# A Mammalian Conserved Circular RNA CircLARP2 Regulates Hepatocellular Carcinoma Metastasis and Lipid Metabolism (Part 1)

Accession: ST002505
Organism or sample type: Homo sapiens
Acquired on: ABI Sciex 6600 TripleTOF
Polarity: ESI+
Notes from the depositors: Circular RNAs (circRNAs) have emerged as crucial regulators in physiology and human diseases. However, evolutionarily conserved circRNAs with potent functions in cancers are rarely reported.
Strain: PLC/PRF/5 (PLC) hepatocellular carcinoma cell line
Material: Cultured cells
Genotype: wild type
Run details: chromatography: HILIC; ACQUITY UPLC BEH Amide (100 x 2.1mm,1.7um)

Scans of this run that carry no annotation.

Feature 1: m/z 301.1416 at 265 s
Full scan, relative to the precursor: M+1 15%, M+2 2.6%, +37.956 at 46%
m/z = 170.0589 124.0454 170.0442 153.0174 158.0398 184.0537 40.9653 86.0910 126.0536 140.0401 156.0394 301.1443
Abundance = 100 75 75 50 50 50 25 25 25 25 25 25

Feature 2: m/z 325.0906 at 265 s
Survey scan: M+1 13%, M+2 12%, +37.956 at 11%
m/z = 156.0429 112.0548 96.9677 158.0345 208.0083
Abundance = 100 17 2 2 2

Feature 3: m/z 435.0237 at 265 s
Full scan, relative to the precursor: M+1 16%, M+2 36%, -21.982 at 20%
m/z = 208.0143 94.9278 96.9276 112.9013 210.0093 210.0256 112.8909 192.0289 192.0445 209.9971 247.9543 265.0266 265.9630 282.0060
Abundance = 100 48 48 29 29 19 10 10 10 10 10 10 10 10

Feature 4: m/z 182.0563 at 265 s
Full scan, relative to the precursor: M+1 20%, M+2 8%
m/z = 91.0579 99.9797
Abundance = 100 50

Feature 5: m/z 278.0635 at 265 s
m/z = 160.0441
Abundance = 100

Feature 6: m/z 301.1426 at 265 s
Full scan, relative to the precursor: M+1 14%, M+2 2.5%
m/z = 170.0479 124.0423 184.0518 56.9637 153.0209 158.0433 40.9608 108.0146 126.0568 158.0327
Abundance = 100 60 60 40 40 40 20 20 20 20

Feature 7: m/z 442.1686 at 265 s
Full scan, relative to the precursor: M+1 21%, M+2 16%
m/z = 156.0358 176.8712 273.1147 273.1287 112.0518 208.0062
Abundance = 100 3 3 3 1 1

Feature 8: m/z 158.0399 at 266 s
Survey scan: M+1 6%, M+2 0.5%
m/z = 40.9599 54.9883 84.0806 114.0449 98.0347
Abundance = 100 2 2 2 1

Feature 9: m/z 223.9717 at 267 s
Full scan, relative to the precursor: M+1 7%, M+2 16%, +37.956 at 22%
m/z = 138.0534
Abundance = 100

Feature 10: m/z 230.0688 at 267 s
m/z = 98.9747 109.0364 122.0222 153.0243
Abundance = 100 19 19 19

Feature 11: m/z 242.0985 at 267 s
m/z = 165.0676 224.0746
Abundance = 100 100

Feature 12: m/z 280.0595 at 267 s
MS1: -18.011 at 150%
m/z = 40.9608 120.0865 57.0666 86.0936 149.0146 149.0249 150.0301
Abundance = 100 67 33 33 33 33 33

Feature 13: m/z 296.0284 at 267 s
m/z = 59.0495
Abundance = 100

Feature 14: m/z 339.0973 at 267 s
m/z = 109.1010 176.8787
Abundance = 100 100

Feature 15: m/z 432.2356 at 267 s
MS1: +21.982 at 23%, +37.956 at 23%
m/z = 301.1418 170.0424 153.0226 112.8983 170.0699 189.9045 284.1077 319.1560
Abundance = 100 19 10 5 5 5 5 5

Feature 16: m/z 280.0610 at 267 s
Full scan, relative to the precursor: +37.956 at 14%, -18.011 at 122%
m/z = 40.9626 149.0231 120.0818 87.0965 149.0110 150.0266 236.0326
Abundance = 100 60 40 20 20 20 20

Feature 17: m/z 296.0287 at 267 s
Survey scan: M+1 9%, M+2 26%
m/z = 149.0282
Abundance = 100

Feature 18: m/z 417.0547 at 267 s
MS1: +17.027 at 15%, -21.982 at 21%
m/z = 286.1648 94.9250 208.0141 285.1625 78.9517 156.0375 175.9305 191.9003 192.0268 229.9881 240.1567 248.0072 268.1582 286.1838 286.1886 300.0477
Abundance = 100 80 60 40 20 20 20 20 20 20 20 20 20 20 20 20

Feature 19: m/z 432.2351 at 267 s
m/z = 301.1538 170.0478 89.0602 132.0958 209.9969 223.9588 229.0960 257.1318 280.0670 283.1325 298.0308 300.2303
Abundance = 100 20 5 5 5 5 5 5 5 5 5 5

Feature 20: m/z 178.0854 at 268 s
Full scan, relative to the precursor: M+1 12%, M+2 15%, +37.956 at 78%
m/z = 178.0879 119.0891 132.0781 134.0980 79.0554 91.0484 132.0441 160.0724 59.0710 104.0485 117.0522 118.0838 119.0968 120.0849 176.0647
Abundance = 100 18 18 18 12 12 12 12 6 6 6 6 6 6 6

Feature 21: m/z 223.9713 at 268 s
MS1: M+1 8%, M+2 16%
m/z = 85.0277 97.0493 138.0500 84.0406 85.0160 98.0458 139.0672 140.0550
Abundance = 100 29 29 14 14 14 14 14

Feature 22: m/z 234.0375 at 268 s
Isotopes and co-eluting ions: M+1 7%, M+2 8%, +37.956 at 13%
m/z = 117.0766 117.0994 102.9720 118.0807 129.0434 161.0696
Abundance = 100 100 50 50 50 50

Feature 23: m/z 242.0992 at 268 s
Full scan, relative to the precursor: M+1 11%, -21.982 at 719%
m/z = 242.1031 118.0868 165.0585 166.0674 181.0896 224.0913
Abundance = 100 50 50 50 50 50

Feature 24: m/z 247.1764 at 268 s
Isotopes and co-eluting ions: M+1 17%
m/z = 118.0883 70.0635 130.0975 60.0580 112.0845 59.0700 71.0515 124.0813
Abundance = 100 46 33 10 10 5 5 5

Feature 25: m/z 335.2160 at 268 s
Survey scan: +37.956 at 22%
m/z = 218.1383 85.0264 159.0642 60.0808 144.1050 112.8923 160.0368 85.0601 132.1023 160.0440 204.0367
Abundance = 100 93 41 11 5 3 3 2 2 2 2

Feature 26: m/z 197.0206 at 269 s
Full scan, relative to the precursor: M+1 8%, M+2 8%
m/z = 114.9455
Abundance = 100

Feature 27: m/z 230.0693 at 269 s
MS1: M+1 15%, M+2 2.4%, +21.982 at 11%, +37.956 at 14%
m/z = 98.9761 54.9840 85.0238 113.0820 124.0390 56.9594 85.0368 112.8938 152.0332
Abundance = 100 21 21 21 21 10 10 10 10

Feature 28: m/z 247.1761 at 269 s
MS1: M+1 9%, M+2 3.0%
m/z = 118.0807 70.0623 112.0889 130.0927 58.0613 60.0536 71.0503 124.0876 136.0594
Abundance = 100 23 18 14 5 5 5 5 5

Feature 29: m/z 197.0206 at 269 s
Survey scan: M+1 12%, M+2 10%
m/z = 152.9303 72.9329 114.9410
Abundance = 100 50 50

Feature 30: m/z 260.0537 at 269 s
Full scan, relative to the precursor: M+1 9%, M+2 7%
m/z = 40.9617 86.0936 72.0797
Abundance = 100 17 9
